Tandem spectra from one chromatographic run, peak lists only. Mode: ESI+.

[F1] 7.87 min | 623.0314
{226.9756 : 23; 271.9293 : 25; 289.9407 : 40; 291.9358 : 28; 331.9525 : 26; 333.9507 : 26; 351.9611 : 27; 393.9716 : 42; 415.9730 : 29; 475.9958 : 57; 477.9897 : 25; 540.0045 : 60; 558.0184 : 28; 623.0344 : 100}

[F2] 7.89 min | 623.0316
{291.9354 : 22; 329.9597 : 33; 331.9563 : 25; 351.9589 : 25; 354.9359 : 24; 413.9756 : 26; 415.9705 : 23; 455.9894 : 42; 457.9848 : 29; 477.9914 : 22; 540.0049 : 74; 541.0080 : 24; 558.0164 : 50; 623.0273 : 100}

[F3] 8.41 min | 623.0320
{288.9308 : 19; 290.9297 : 30; 321.2344 : 31; 331.9515 : 26; 351.9672 : 24; 353.9560 : 23; 393.9717 : 55; 415.9731 : 19; 455.9830 : 28; 475.9878 : 20; 477.9841 : 31; 540.0040 : 68; 558.0186 : 41; 623.0312 : 100}

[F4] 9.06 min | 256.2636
{102.0907 : 4; 256.2634 : 100}

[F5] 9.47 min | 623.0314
{115.0842 : 44; 289.9397 : 61; 331.9499 : 67; 393.9670 : 54; 413.9784 : 37; 455.9836 : 73; 457.9828 : 44; 475.9938 : 65; 477.9818 : 79; 540.0074 : 100; 558.0201 : 71; 558.1046 : 29; 621.4489 : 40; 623.0297 : 98}

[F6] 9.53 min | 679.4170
{163.1153 : 2; 184.0769 : 3; 251.1250 : 2; 301.1689 : 3; 323.1940 : 3; 528.2951 : 3; 529.3074 : 2; 546.3109 : 3; 547.3143 : 2; 676.4697 : 2; 679.4182 : 100}

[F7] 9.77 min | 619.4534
{117.0912 : 34; 157.1182 : 29; 175.1331 : 30; 204.1534 : 34; 233.1767 : 37; 262.1931 : 33; 349.2600 : 42; 393.9670 : 41; 477.9882 : 41; 540.0026 : 100; 558.0107 : 46}

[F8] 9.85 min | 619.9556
{233.1738 : 41; 243.9436 : 30; 348.2525 : 28; 349.2497 : 27; 415.9687 : 50; 455.9981 : 40; 540.0090 : 100; 558.0178 : 27}

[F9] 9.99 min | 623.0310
{373.9671 : 39; 393.9674 : 42; 413.9747 : 44; 415.9707 : 29; 475.9923 : 34; 477.9919 : 27; 494.0024 : 22; 540.0058 : 89; 558.0189 : 42; 623.0341 : 100}

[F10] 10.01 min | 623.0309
{115.0881 : 20; 204.9725 : 27; 289.9431 : 42; 311.9494 : 20; 331.9544 : 19; 351.9580 : 21; 393.9719 : 22; 413.9757 : 21; 415.9752 : 17; 455.9859 : 24; 476.0017 : 27; 540.0045 : 62; 558.0184 : 45; 623.0310 : 100}

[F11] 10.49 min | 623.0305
{331.9574 : 37; 353.9553 : 32; 373.9596 : 39; 393.9640 : 100; 413.9726 : 31; 415.9714 : 32; 433.9776 : 33; 455.9861 : 44; 475.9964 : 26; 477.9868 : 60; 540.0056 : 49; 541.0133 : 28; 558.0170 : 39; 623.0355 : 89}

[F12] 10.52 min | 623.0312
{125.9911 : 43; 269.9892 : 55; 289.9471 : 51; 329.9493 : 31; 331.9583 : 36; 393.9708 : 46; 395.9623 : 33; 413.9751 : 40; 455.9824 : 46; 477.9899 : 89; 540.0054 : 85; 558.0219 : 34; 623.0264 : 100}

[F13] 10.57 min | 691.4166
{244.1636 : 5; 282.2830 : 6; 299.2576 : 5; 447.1908 : 6; 552.5302 : 5; 689.5222 : 5; 691.4165 : 100}

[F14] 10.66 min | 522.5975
{271.3242 : 4; 522.5956 : 100}

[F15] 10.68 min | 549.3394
{121.0637 : 24; 137.0582 : 22; 139.0744 : 73; 167.0677 : 21; 168.0721 : 15; 185.0810 : 64; 227.0953 : 14; 245.1005 : 22; 297.2105 : 22; 379.2060 : 17; 549.3407 : 100}

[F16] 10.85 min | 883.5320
{149.0597 : 4; 219.1744 : 6; 415.1754 : 13; 416.1794 : 7; 471.2369 : 5; 472.2420 : 7; 527.2988 : 6; 528.3034 : 12; 529.3031 : 5; 564.2311 : 5; 584.3745 : 4; 605.3450 : 3; 661.4083 : 4; 883.5342 : 100}

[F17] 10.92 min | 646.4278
{207.1394 : 11; 216.0943 : 7; 234.1488 : 24; 235.1528 : 13; 262.1429 : 19; 280.1544 : 16; 302.1347 : 9; 391.2050 : 6; 422.1760 : 7; 474.2779 : 14; 534.3018 : 9; 586.4030 : 11; 644.4999 : 6; 646.4260 : 100}

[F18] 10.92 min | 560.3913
{133.0639 : 9; 168.0367 : 5; 179.0703 : 7; 181.1218 : 8; 197.0793 : 9; 208.1371 : 6; 236.1273 : 8; 239.0946 : 6; 255.1417 : 6; 276.1189 : 5; 336.1434 : 12; 448.2624 : 9; 451.2317 : 5; 560.3934 : 100}

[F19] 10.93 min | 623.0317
{207.1386 : 42; 211.0426 : 33; 234.1467 : 79; 280.1565 : 51; 329.9599 : 75; 331.9544 : 44; 353.9520 : 39; 393.9730 : 82; 413.9784 : 49; 475.9874 : 56; 477.9880 : 49; 539.9993 : 93; 559.0211 : 35; 623.0338 : 100}

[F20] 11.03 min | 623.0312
{234.1465 : 44; 235.1277 : 33; 236.1332 : 19; 244.1341 : 38; 262.1408 : 25; 281.1465 : 23; 351.9609 : 21; 393.9697 : 30; 413.9806 : 21; 415.9686 : 25; 540.0036 : 59; 558.0269 : 28; 559.0158 : 21; 623.0325 : 100}

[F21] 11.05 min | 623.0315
{207.1342 : 53; 234.1440 : 36; 280.1509 : 43; 288.9276 : 36; 289.9377 : 35; 298.1728 : 33; 351.9541 : 46; 393.9648 : 37; 410.2894 : 35; 413.9811 : 49; 415.9675 : 37; 452.3095 : 31; 540.0058 : 100; 623.0313 : 75}

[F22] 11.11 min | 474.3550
{197.0861 : 4; 362.2354 : 5; 413.2661 : 8; 471.3401 : 5; 474.3532 : 100}

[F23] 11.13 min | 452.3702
{136.1132 : 5; 150.0938 : 6; 155.1054 : 3; 164.1071 : 4; 168.1000 : 4; 189.0217 : 6; 210.1135 : 17; 228.1248 : 11; 301.1475 : 4; 413.2652 : 100; 414.2689 : 25; 415.2708 : 3}

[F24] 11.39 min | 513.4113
{286.3094 : 4; 510.5617 : 16; 511.5651 : 10; 513.4112 : 100}

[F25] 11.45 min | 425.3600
{425.3615 : 100}

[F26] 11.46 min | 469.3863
{270.2430 : 8; 466.2948 : 7; 466.5345 : 29; 467.2943 : 7; 467.5378 : 14; 469.3869 : 100}

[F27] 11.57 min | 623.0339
{125.9881 : 44; 206.9680 : 44; 289.9380 : 40; 332.9974 : 40; 333.9457 : 43; 351.9544 : 39; 393.9760 : 72; 413.9811 : 48; 415.9676 : 42; 455.9885 : 43; 477.9938 : 60; 540.0097 : 77; 558.0143 : 47; 623.0367 : 100}

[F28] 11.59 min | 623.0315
{121.1027 : 15; 309.9574 : 15; 313.2741 : 42; 331.9557 : 23; 351.9606 : 22; 367.3189 : 15; 393.9750 : 16; 413.9721 : 20; 455.9833 : 37; 475.9945 : 15; 477.9870 : 24; 540.0031 : 81; 558.0312 : 24; 623.0319 : 100}

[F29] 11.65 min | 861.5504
{163.1118 : 31; 219.1749 : 23; 415.1757 : 100; 416.1786 : 25; 471.2373 : 81; 472.2418 : 27; 527.3005 : 88; 528.3019 : 34; 637.3007 : 40; 693.3636 : 50; 694.3638 : 37; 731.4145 : 19; 749.4245 : 44; 750.4280 : 18}

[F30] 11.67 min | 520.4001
{149.0956 : 18; 163.1100 : 9; 188.1038 : 5; 190.1207 : 12; 191.1079 : 13; 192.1075 : 5; 208.1337 : 6; 232.1330 : 5; 250.1438 : 33; 251.1456 : 5; 270.3162 : 7; 278.1399 : 12; 296.1489 : 10; 520.3985 : 100}

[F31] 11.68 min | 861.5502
{149.0620 : 17; 163.1125 : 35; 415.1760 : 97; 416.1769 : 32; 471.2373 : 89; 472.2417 : 37; 527.3011 : 100; 528.3024 : 45; 637.3012 : 34; 638.3048 : 17; 693.3624 : 46; 694.3641 : 18; 731.4152 : 22; 749.4221 : 57}

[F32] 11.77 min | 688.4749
{216.1397 : 7; 234.1469 : 8; 251.0916 : 20; 269.1023 : 7; 288.1239 : 7; 290.1397 : 11; 305.1780 : 8; 308.1472 : 19; 309.1492 : 7; 516.3298 : 18; 517.3272 : 11; 628.4555 : 15; 686.4513 : 13; 688.4753 : 100}

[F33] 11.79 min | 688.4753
{244.1333 : 10; 251.0886 : 10; 262.1443 : 11; 280.1557 : 5; 290.1385 : 14; 308.1474 : 10; 404.1978 : 10; 516.3286 : 33; 517.3336 : 7; 576.3459 : 11; 628.4537 : 19; 629.4558 : 9; 686.4667 : 8; 688.4746 : 100}

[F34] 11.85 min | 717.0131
{158.0815 : 8; 215.1780 : 19; 304.1944 : 9; 306.2062 : 9; 307.2827 : 8; 313.2723 : 10; 321.2557 : 10; 339.2686 : 11; 357.2869 : 9; 414.2974 : 100; 415.2988 : 35; 416.3058 : 14; 698.5764 : 8; 717.0180 : 11}

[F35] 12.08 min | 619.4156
{235.1578 : 31; 264.2693 : 29; 360.3966 : 55; 393.9655 : 30; 395.9634 : 29; 415.9822 : 79; 540.0233 : 47; 616.5362 : 34; 619.4089 : 100}

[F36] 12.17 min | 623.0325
{289.9470 : 48; 351.9579 : 46; 373.9698 : 44; 393.9760 : 42; 395.9568 : 41; 413.9759 : 41; 455.9896 : 62; 475.9908 : 46; 477.9931 : 66; 540.0060 : 74; 558.0128 : 47; 619.4416 : 26; 621.4290 : 30; 623.0320 : 100}

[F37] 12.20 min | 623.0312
{243.9418 : 29; 268.3114 : 60; 331.9550 : 35; 351.9536 : 26; 393.9690 : 39; 413.9733 : 49; 415.9654 : 37; 455.9881 : 35; 457.9806 : 35; 475.9920 : 42; 477.9881 : 34; 540.0078 : 62; 558.0151 : 26; 623.0330 : 100}

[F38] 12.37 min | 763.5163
{99.0901 : 7; 101.0706 : 100; 102.0726 : 8; 175.1331 : 8; 339.2618 : 4; 340.2675 : 6; 357.2768 : 17; 358.2817 : 11; 760.5331 : 6; 761.4457 : 4; 763.5162 : 11}

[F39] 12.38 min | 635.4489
{215.1784 : 7; 221.1537 : 6; 264.2671 : 4; 357.2764 : 40; 523.3257 : 23; 607.4035 : 5; 632.4782 : 6; 633.4285 : 27; 635.4471 : 100}

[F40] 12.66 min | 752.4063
{251.0918 : 4; 689.5046 : 7; 693.3503 : 8; 695.3425 : 13; 709.3767 : 100; 710.3813 : 42; 711.3799 : 55; 712.3829 : 27; 713.3845 : 5; 748.5393 : 12; 749.5456 : 12; 750.5233 : 8; 750.5815 : 10}

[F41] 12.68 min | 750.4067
{189.0866 : 6; 233.0820 : 7; 251.0911 : 6; 252.0955 : 5; 270.1013 : 5; 653.3173 : 6; 687.4866 : 5; 693.3495 : 6; 709.3806 : 100; 710.3818 : 64; 711.3806 : 54; 712.3854 : 17; 747.4976 : 14; 748.5245 : 20}

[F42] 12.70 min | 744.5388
{251.0922 : 13; 262.1476 : 11; 269.1036 : 16; 290.1424 : 14; 305.1728 : 12; 308.1494 : 34; 309.1572 : 13; 520.2937 : 10; 572.3908 : 16; 573.3924 : 13; 632.4173 : 16; 684.5164 : 27; 742.5275 : 26; 744.5402 : 100}

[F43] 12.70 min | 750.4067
{233.0797 : 6; 251.0944 : 9; 253.1119 : 4; 653.3219 : 4; 693.3597 : 8; 709.3807 : 100; 710.3844 : 69; 711.3796 : 84; 712.3810 : 24; 713.3859 : 7; 746.5253 : 5; 747.5033 : 13; 748.5221 : 15; 750.4124 : 6}

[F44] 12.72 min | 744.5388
{216.1416 : 14; 244.1350 : 12; 269.0998 : 10; 290.1438 : 9; 305.1717 : 12; 308.1508 : 23; 460.2734 : 23; 572.3953 : 22; 573.3918 : 9; 574.4012 : 11; 684.5148 : 29; 685.5227 : 11; 742.5298 : 20; 744.5405 : 100}

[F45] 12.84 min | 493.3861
{269.1359 : 7; 381.2602 : 9; 493.3850 : 100}

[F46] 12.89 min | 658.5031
{95.0812 : 5; 145.1022 : 5; 225.0727 : 6; 309.2568 : 16; 310.2646 : 4; 355.2650 : 22; 356.2661 : 7; 373.2766 : 6; 416.2425 : 5; 434.2510 : 14; 546.3754 : 26; 547.3798 : 9; 656.4891 : 5; 658.5001 : 100}

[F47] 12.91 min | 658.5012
{225.0761 : 7; 227.0945 : 7; 309.2571 : 13; 322.1324 : 5; 337.2514 : 5; 355.2622 : 21; 356.2680 : 5; 373.2696 : 5; 434.2516 : 10; 546.3783 : 33; 546.4415 : 4; 591.4931 : 6; 656.6102 : 5; 658.4998 : 100}

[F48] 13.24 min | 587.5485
{585.5155 : 3; 587.5471 : 100}

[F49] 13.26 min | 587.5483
{585.5232 : 4; 587.5474 : 100}

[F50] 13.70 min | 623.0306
{125.9912 : 23; 267.9566 : 21; 289.9440 : 33; 290.9290 : 24; 309.9504 : 41; 393.9756 : 37; 455.9918 : 70; 477.9889 : 58; 540.0105 : 62; 558.0309 : 26; 623.0271 : 100}

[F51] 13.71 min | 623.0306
{287.9506 : 27; 289.9420 : 38; 329.9524 : 32; 331.9568 : 27; 393.9735 : 59; 395.9643 : 33; 413.9783 : 29; 416.9670 : 29; 455.9846 : 52; 475.9987 : 55; 477.9983 : 51; 540.0053 : 74; 558.0176 : 37; 623.0340 : 100}

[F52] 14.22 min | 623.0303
{292.9366 : 22; 331.9529 : 34; 353.9531 : 29; 373.9651 : 22; 393.9672 : 38; 395.9626 : 21; 413.9768 : 33; 455.9859 : 31; 457.9832 : 27; 477.9906 : 59; 540.0024 : 83; 541.0042 : 20; 558.0142 : 33; 623.0310 : 100}

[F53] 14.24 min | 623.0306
{288.9254 : 21; 289.9412 : 30; 291.9348 : 24; 351.9586 : 37; 353.9608 : 23; 393.9705 : 55; 413.9740 : 54; 455.9875 : 39; 457.9831 : 26; 475.9972 : 37; 477.9893 : 35; 540.0045 : 90; 558.0155 : 50; 623.0330 : 100}

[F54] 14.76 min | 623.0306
{245.9349 : 37; 248.9166 : 27; 331.9536 : 38; 333.9485 : 27; 351.9604 : 36; 393.9731 : 64; 413.9788 : 33; 415.9726 : 39; 455.9867 : 38; 475.9903 : 59; 477.9883 : 62; 540.0078 : 89; 558.0142 : 62; 623.0275 : 100}

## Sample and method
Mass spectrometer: maXis
Study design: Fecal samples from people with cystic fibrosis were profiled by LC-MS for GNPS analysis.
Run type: blank
Data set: CF Fecal study
Accession: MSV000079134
